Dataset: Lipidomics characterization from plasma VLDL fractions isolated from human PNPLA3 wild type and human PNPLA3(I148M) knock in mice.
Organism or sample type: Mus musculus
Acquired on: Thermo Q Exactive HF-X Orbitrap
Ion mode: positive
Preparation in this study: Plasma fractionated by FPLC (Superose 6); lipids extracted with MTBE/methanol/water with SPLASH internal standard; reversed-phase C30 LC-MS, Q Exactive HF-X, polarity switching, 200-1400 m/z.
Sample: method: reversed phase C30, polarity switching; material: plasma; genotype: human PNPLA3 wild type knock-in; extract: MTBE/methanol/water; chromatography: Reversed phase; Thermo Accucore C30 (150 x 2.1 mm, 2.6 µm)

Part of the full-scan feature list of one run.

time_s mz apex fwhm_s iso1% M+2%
1226 645.6661 2.1e5 27 - -
1226 338.2173 1.9e5 18 - -
1226 204.1239 1.5e5 6 - -
1227 267.1566 1.9e5 14 - -
1227 240.1085 1.2e5 6 - -
1228 967.7161 2.9e5 5 - -
1228 236.6913 2.5e5 3 - -
1228 931.9162 2.1e5 5 - -
1228 644.4945 2.0e5 7 - -
1228 219.0859 1.9e5 12 - -
1228 430.3642 1.8e5 11 - -
1228 438.2277 1.7e5 23 - -
1228 343.2455 1.7e5 13 - -
1228 293.1969 1.3e5 10 - -
1228 589.6035 4.1e5 93 - -
1228 240.1453 2.3e5 53 - -
1228 307.2491 2.0e5 134 - -
1228 452.3583 1.8e5 24 - -
1229 951.8836 4.4e5 5 - -
1229 230.4383 3.9e5 4 - -
1229 963.8135 3.9e5 8 78 -
1229 806.7241 3.8e5 8 - -
1229 976.7996 3.5e5 3 - -
1229 987.8136 3.5e5 5 - -
1229 973.8663 3.2e5 7 59 -
1229 210.1602 2.8e5 16 - -
1229 891.6846 2.8e5 9 - -
1229 230.4454 2.7e5 5 - -
1229 668.6171 2.7e5 19 - -
1229 265.2387 2.5e5 75 - -
1229 205.0748 2.3e5 168 - -
1229 217.6842 2.3e5 4 - -
1229 390.2979 2.2e5 76 - -
1229 1077.8807 2.2e5 4 - -
1229 381.1495 2.1e5 121 - -
1229 765.7199 2.0e5 7 - -
1229 255.1450 1.7e5 15 - -
1230 374.3028 4.3e5 149 - -
1230 988.8145 4.1e5 4 - -
1230 230.1947 3.7e5 6 - -
1230 260.1354 3.0e5 92 - -
1230 255.2178 2.6e5 40 - -
1230 207.0853 2.6e5 134 - -
1230 1039.7691 2.5e5 4 - -
1230 249.1554 2.4e5 42 - -
1230 212.1587 2.4e5 334 - -
1230 425.3663 2.2e5 11 - -
1230 270.1424 2.1e5 19 - -
1230 272.9697 2.1e5 101 - -
1230 280.1760 2.1e5 181 - -
1230 266.1474 2.0e5 69 - -
1230 204.1595 2.0e5 13 - -
1230 214.1801 2.0e5 27 - -
1230 381.3400 2.0e5 6 - -
1230 254.1609 1.9e5 11 - -
1230 341.1567 1.7e5 7 - -
1230 971.7887 1.7e5 4 - -
1230 243.1816 1.4e5 10 - -
1230 341.2296 1.3e5 9 - -
1231 272.1548 3.1e5 125 - -
1231 241.0958 2.6e5 179 - -
1231 295.2127 2.2e5 21 - -
1231 271.1763 2.0e5 12 - -
1231 675.6584 2.0e5 9 - -
1231 761.6726 1.9e5 5 - -
1231 268.1398 1.9e5 445 - -
1231 222.1348 1.7e5 9 - -
1232 275.1237 4.4e5 137 - -
1232 659.6042 2.1e5 9 - -
1232 210.0850 1.6e5 6 - -
1232 717.7237 1.6e5 22 - -
1233 889.7268 2.2e5 5 - -
1234 863.7104 3.6e5 5 65 -
1235 990.8661 2.1e5 5 - -
1235 751.6331 1.7e5 8 - -
1235 406.2930 1.7e5 36 - -
1235 323.1826 1.7e5 8 - -
1236 680.5788 3.6e5 14 - -
1236 415.3033 2.9e5 280 - -
1236 201.1598 2.5e5 149 - -
1236 849.6946 2.3e5 4 - -
1236 356.2853 2.1e5 4 - -
1236 385.2926 1.9e5 18 - -
1236 341.1933 1.8e5 15 - -
1236 686.4397 1.7e5 6 - -
1236 305.1573 1.7e5 9 - -
1236 277.0692 1.5e5 5 - -
1237 943.7170 2.8e5 7 79 -
1237 425.2873 1.8e5 11 - -
1237 837.5919 1.6e5 11 - -
1237 740.7018 1.6e5 10 - -
1237 291.2535 1.5e5 9 - -
1238 392.3135 3.6e5 134 - -
1238 770.6902 2.8e5 91 - -
1238 409.1980 1.8e5 9 - -
1238 212.1395 1.7e5 5 - -
1239 265.2023 2.2e5 230 - -
1239 338.2174 1.8e5 7 - -
1239 437.1934 1.8e5 19 - -
1239 230.6985 1.5e5 3 - -
1239 615.4873 1.5e5 13 - -
1239 618.6376 1.3e5 7 - -
1240 232.1122 3.9e5 177 - -
1240 325.1617 2.8e5 402 - -
1240 964.8147 2.6e5 5 - -
1240 469.3933 1.8e5 8 - -
1240 213.1710 1.5e5 6 - -
1240 323.2190 1.4e5 11 - -
1241 953.7553 4.0e5 7 86 -
1241 224.1876 3.3e5 5 - -
1241 759.6733 2.7e5 104 - -
1241 224.1944 2.6e5 6 - -
1241 1019.8395 2.5e5 7 92 -
1241 224.4386 2.2e5 4 - -
1241 963.8127 2.0e5 3 - -
1241 230.6917 2.0e5 7 - -
1241 230.9426 1.5e5 5 - -
1241 240.1084 1.5e5 12 - -
1242 882.7546 3.7e5 5 - -
1242 752.5213 3.3e5 56 - -
1242 702.5363 2.0e5 13 - -
1242 542.4269 1.8e5 205 - -
1242 321.2643 1.8e5 7 - -
1242 224.4451 1.6e5 3 - -
1243 290.2338 2.7e5 165 - -
1243 309.1305 2.1e5 114 - -
1243 246.1203 2.1e5 36 - -
1243 665.5990 3.0e5 11 - -
1243 295.1878 2.6e5 163 - -
1243 713.6559 1.9e5 12 - -
1243 421.3516 1.9e5 30 - -
1243 408.3319 1.5e5 4 - -
1243 483.2718 1.4e5 10 - -
1244 255.1816 3.2e5 158 - -
1244 914.8023 2.9e5 5 - -
1244 211.9350 2.7e5 5 - -
1244 725.6880 2.1e5 53 - -
1244 365.1923 2.0e5 48 - -
1245 339.0515 4.2e5 42 - -
1245 211.6840 4.1e5 7 - -
1245 573.4885 3.3e5 8 - -
1245 211.6902 2.9e5 6 - -
1245 319.2842 2.7e5 10 - -
1245 265.1657 2.7e5 58 - -
1245 533.5410 2.4e5 6 - -
1245 248.1241 2.3e5 15 - -
1245 425.3662 2.0e5 3 - -
1245 252.1450 1.6e5 5 - -
1246 684.6118 3.5e5 25 - -
1246 211.9408 2.2e5 5 - -
1246 892.7789 2.1e5 8 - -
1246 294.1553 1.9e5 4 - -
1247 373.1832 2.9e5 8 - -
1247 257.1607 2.3e5 24 - -
1248 268.1022 2.8e5 33 - -
1248 255.1451 1.9e5 21 - -
1249 299.1826 4.5e5 791 - -
1249 785.6887 3.9e5 33 - -
1249 259.1401 3.5e5 36 - -
1249 453.3252 3.2e5 20 - -
1249 719.6501 3.1e5 30 - -
1249 350.2983 3.1e5 27 - -
1249 388.2541 3.1e5 34 - -
1249 224.1757 3.0e5 62 - -
1249 477.4786 2.8e5 7 - -
1249 510.4044 2.5e5 48 - -
1249 438.2275 2.2e5 20 - -
1249 283.1871 2.0e5 28 - -
1249 953.8213 3.3e5 8 - -
1249 637.6242 2.8e5 12 - -
1249 309.2278 2.7e5 90 - -
1249 1071.9405 2.6e5 47 - -
1249 571.4614 2.5e5 23 - -
1249 313.1618 2.2e5 41 - -
1250 246.1279 4.7e5 191 - -
1250 1055.8951 4.2e5 6 - -
1250 364.3421 3.9e5 50 - -
1250 991.7701 3.9e5 12 - -
1250 667.6139 3.7e5 16 - -
1250 746.6603 3.5e5 26 - -
1250 246.1204 3.4e5 10 - -
1250 679.6346 3.4e5 16 - -
1250 319.2842 2.5e5 17 - -
1250 239.1044 2.1e5 14 - -
1250 323.1450 2.0e5 9 - -
1250 225.2071 1.8e5 13 - -
1251 393.3330 3.9e5 35 - -
1251 229.1992 3.7e5 26 - -
1251 287.1464 3.4e5 31 - -
1251 289.1621 2.7e5 71 - -
1251 248.0454 2.6e5 119 - -
1251 771.6703 2.6e5 13 - -
1251 231.1350 2.5e5 90 - -
1252 920.7694 2.8e5 5 - -
1252 725.6869 2.7e5 6 - -
1252 563.5335 2.5e5 22 - -
1252 425.3665 2.0e5 15 - -
1252 675.6587 1.9e5 16 - -
1252 325.1979 1.8e5 6 - -
1253 277.1405 3.0e5 65 - -
1253 268.1761 2.7e5 141 - -
1254 661.6615 3.3e5 64 - -
1254 365.1359 3.2e5 18 - -
1254 561.5722 2.3e5 14 - -
1254 255.0750 2.3e5 13 - -
1255 577.5185 2.6e5 4 - -
1255 308.2433 2.2e5 15 - -
1255 997.8441 1.7e5 4 - -
1255 212.1396 1.4e5 12 - -
1256 230.6914 4.4e5 6 - -
1256 230.6987 3.2e5 5 - -
1256 978.8196 3.2e5 4 - -
1256 230.9423 3.1e5 5 - -
1256 241.0957 2.8e5 18 - -
1256 533.5409 2.5e5 15 - -
1256 269.1722 2.4e5 15 - -
1256 230.9493 1.9e5 4 - -
1256 440.3850 1.5e5 6 - -
1257 815.7837 4.2e5 5 67 -
1257 705.5869 3.3e5 13 - -
1257 542.4266 2.0e5 8 - -
1257 263.1493 1.9e5 12 - -
1257 381.1495 1.8e5 12 - -
1257 270.1423 1.8e5 15 - -
1257 369.2978 1.6e5 11 - -
1257 227.2117 2.4e5 64 - -
1257 265.2387 1.9e5 13 - -
1257 226.1299 1.9e5 16 - -
1257 295.2129 1.8e5 12 - -
1257 743.6783 1.7e5 6 - -
1257 248.1242 1.7e5 16 - -
1257 339.1777 1.7e5 8 - -
1257 356.2853 1.6e5 12 - -
1258 270.2427 3.3e5 109 - -
1259 413.2662 3.8e5 17 - -
1259 276.1066 3.5e5 28 - -
1259 957.8243 3.1e5 6 - -
1259 759.6737 3.0e5 15 - -
1259 227.1002 2.8e5 198 - -
1259 390.2980 2.4e5 15 - -
1259 280.1758 2.1e5 6 - -
1259 766.7186 2.0e5 12 - -
1259 297.1671 1.9e5 12 - -
1259 437.1933 1.9e5 15 - -
1259 210.1796 1.5e5 7 - -
1260 931.8092 4.3e5 6 75 -
1260 691.6738 4.0e5 10 - -
1260 215.0792 3.9e5 235 - -
1260 853.6885 3.2e5 5 - -
1260 283.2246 2.6e5 14 - -
1260 600.4689 2.1e5 12 - -
1260 267.1434 1.6e5 6 - -
1262 339.1392 3.1e5 15 - -
1262 226.0992 2.4e5 18 - -
1262 220.1058 1.5e5 8 - -
1262 414.2698 1.3e5 6 - -
1263 705.6385 4.9e5 16 - -
1263 685.4363 3.7e5 13 49 -
1263 341.2663 3.1e5 16 - -
1263 344.1762 2.9e5 15 - -
1263 839.7112 2.8e5 6 54 -
1263 406.3113 2.7e5 6 - -
1263 272.1548 2.6e5 16 - -
1263 241.1294 2.6e5 99 - -
1263 261.0659 2.4e5 16 - -
1263 673.6977 2.3e5 7 - -
1263 283.2128 2.2e5 36 - -
1263 761.6726 2.1e5 7 - -
1263 989.8630 2.0e5 5 - -
1263 210.0850 1.8e5 10 - -
1263 249.1553 1.7e5 12 - -
1263 770.6908 1.7e5 10 - -
1263 262.0504 1.6e5 4 - -
1263 466.3760 1.6e5 9 - -
1263 409.1980 1.6e5 4 - -
1264 285.1670 3.3e5 67 - -
1264 409.3121 3.2e5 160 - -
1264 717.6145 2.0e5 10 - -
1264 219.1451 1.9e5 12 - -
1264 726.6110 1.9e5 8 - -
1264 814.7143 1.8e5 6 - -
1264 457.2775 1.7e5 10 - -
1264 376.3186 4.8e5 17 - -
1264 955.7706 4.6e5 10 - -
1264 709.6138 4.4e5 14 - -
1264 517.2566 4.0e5 157 - -
1264 739.5745 3.3e5 22 - -
1264 680.5788 2.8e5 16 - -
1264 945.7327 2.8e5 3 - -
1264 443.3346 2.5e5 15 - -
1264 385.2927 1.8e5 12 - -
1265 760.6664 4.9e5 140 - -
1265 919.7166 3.3e5 4 - -
1265 266.1727 2.7e5 16 - -
1265 415.3030 2.6e5 13 - -
1265 323.1457 2.5e5 8 - -
1265 213.1711 2.1e5 6 - -
1265 765.7205 2.1e5 8 - -
1265 679.6358 1.9e5 6 - -
1265 406.2933 1.6e5 12 - -
1265 483.2718 1.5e5 15 - -
1265 990.8675 1.4e5 9 - -
1266 977.8365 4.2e5 10 - -
1266 281.1221 2.9e5 90 - -
1266 224.6917 2.9e5 4 - -
1266 286.2376 1.9e5 9 - -
1266 327.1777 1.9e5 15 - -
1267 279.1064 3.2e5 114 - -
1267 202.1381 2.2e5 142 - -
1268 261.1311 4.7e5 162 - -
1268 1022.8586 4.1e5 5 - -
1268 968.8849 3.3e5 9 - -
1268 223.1918 3.3e5 441 - -
1268 941.8292 2.8e5 4 - -
1268 290.2338 2.6e5 18 - -
1268 224.6981 2.4e5 4 - -
1268 215.1755 2.1e5 11 - -
1269 713.6557 3.7e5 9 - -
1269 338.2171 3.6e5 5 - -
1269 214.1299 3.0e5 178 - -
1270 317.1569 4.1e5 80 - -
1270 829.3464 3.3e5 3 - -
1271 213.0982 4.4e5 32 - -
1271 231.1451 3.5e5 174 - -
1271 229.1659 3.2e5 46 - -
1271 307.2491 2.4e5 22 - -
1271 207.1492 2.1e5 10 - -
1271 333.1881 4.9e5 22 - -
1271 855.7311 4.2e5 5 - -
1271 209.1536 3.1e5 92 - -
1272 319.1726 3.5e5 92 - -
1272 364.3422 3.5e5 245 - -
1273 202.1438 4.6e5 645 - -
1273 280.0967 4.2e5 48 - -
1273 301.4891 3.3e5 10 - -
1274 521.5046 4.1e5 10 - -
1274 344.2280 3.6e5 461 - -
1274 665.5968 3.4e5 10 - -
1274 637.6249 3.4e5 16 - -
1274 384.3469 3.3e5 9 - -
1275 279.0932 4.4e5 36 - -
1275 359.1675 4.4e5 322 - -
1275 684.6117 4.3e5 6 - -
1275 393.3204 4.2e5 317 - -
1275 288.2532 3.6e5 19 - -
1275 211.1804 3.5e5 20 - -
1275 248.0453 3.0e5 18 - -
1276 700.6069 4.9e5 10 - -
1276 859.7607 4.7e5 7 - -
1276 203.1390 4.3e5 20 - -
1276 339.0515 3.4e5 152 - -
1276 232.1545 3.2e5 15 - -
1277 363.3104 4.0e5 24 - -
1277 256.1755 4.0e5 27 - -
1277 212.4446 3.7e5 4 - -
1277 679.6368 3.0e5 4 - -
1278 869.7003 4.2e5 5 - -
1278 388.2541 3.1e5 18 - -
1278 535.5026 2.5e5 19 - -
1278 212.1587 2.4e5 15 - -
1278 227.0703 2.3e5 17 - -
1278 787.6757 2.1e5 4 - -
1279 323.1454 2.5e5 19 - -
1280 255.0749 3.0e5 17 - -
1280 309.2034 2.0e5 9 - -
1281 912.8013 4.8e5 8 74 -
1281 230.1240 2.7e5 18 - -
1281 571.4618 1.7e5 17 - -
1281 765.7189 1.7e5 6 - -
1282 617.6348 4.2e5 78 - -
1282 766.7181 2.7e5 18 - -
1282 740.7024 1.8e5 4 - -
1282 873.7747 1.6e5 6 - -
1283 337.1044 4.5e5 21 - -
1283 283.2244 3.0e5 85 - -
1283 409.1984 2.4e5 14 - -
1283 269.1605 2.0e5 13 - -
1284 886.7869 3.6e5 5 69 -
1284 271.1765 1.6e5 7 - -
1284 240.1454 1.5e5 8 - -
1285 1007.8634 3.0e5 17 - -
1285 934.8278 2.3e5 4 - -
1285 257.1144 1.5e5 9 - -
1285 344.1763 3.2e5 17 - -
1285 955.7737 3.1e5 5 88 -
1285 249.1707 2.7e5 16 - -
1285 814.7158 2.2e5 14 - -
1285 268.1022 2.1e5 17 - -
1285 266.1966 1.9e5 15 - -
1285 308.2432 1.8e5 14 - -
1285 719.6506 1.5e5 5 - -
1285 955.8420 1.4e5 4 - -
1286 399.3083 4.2e5 21 - -
1286 517.2568 4.1e5 20 - -
1286 998.8588 3.3e5 4 - -
1286 841.7267 2.5e5 5 - -
1286 1042.0275 1.8e5 5 - -
1286 483.2721 1.7e5 12 - -
1286 452.3583 1.4e5 5 - -
1287 978.8473 3.1e5 19 72 -
